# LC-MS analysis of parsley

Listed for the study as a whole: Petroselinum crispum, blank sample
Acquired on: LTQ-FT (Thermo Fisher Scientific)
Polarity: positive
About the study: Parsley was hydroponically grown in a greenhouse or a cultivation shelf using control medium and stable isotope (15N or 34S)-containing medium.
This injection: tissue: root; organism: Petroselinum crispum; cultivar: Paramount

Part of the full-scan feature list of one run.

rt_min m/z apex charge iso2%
50.53 551.1793 3.9e4 1 -
50.53 676.2855 1.3e4 1 -
50.57 763.2505 5.3e4 1 -
50.60 681.2749 2.9e4 1 -
50.64 763.2924 4.5e4 1 -
50.64 654.2138 1.9e4 1 -
50.67 774.7841 4.3e4 - -
50.67 709.1946 1.6e4 - -
50.71 777.1929 7.6e4 1 -
50.71 432.1679 5.5e4 1 -
50.71 359.1589 5.1e4 - -
50.71 698.3050 1.4e4 - -
50.75 878.3291 6.3e4 - -
50.75 439.1686 2.9e4 - -
50.75 351.1614 2.2e4 2 -
50.79 911.3600 1.8e4 - -
50.82 583.2684 4.5e4 - -
50.94 313.0933 3.1e4 1 -
50.94 670.2311 3.0e4 1 -
50.94 311.1292 2.0e4 1 -
50.94 341.1400 1.6e4 - -
50.98 520.1201 4.1e4 1 -
51.05 460.1838 4.0e4 1 -
51.05 425.1464 1.7e4 - -
51.05 367.2394 1.4e4 1 -
51.05 443.1574 1.4e4 1 -
51.09 585.1845 5.5e4 1 -
51.09 453.1413 5.3e4 1 -
51.09 504.2104 2.3e4 1 -
51.13 497.1078 5.2e4 1 -
51.13 481.1338 4.6e4 1 -
51.13 857.2192 2.6e4 1 -
51.17 775.2921 1.7e4 1 -
51.22 346.1349 8.4e4 - -
51.22 847.2334 4.8e4 1 6
51.22 589.2725 3.0e4 1 -
51.22 691.2642 1.9e4 1 -
51.22 459.1517 1.6e4 1 -
51.26 441.1666 2.6e4 1 -
51.26 431.1592 2.3e4 2 -
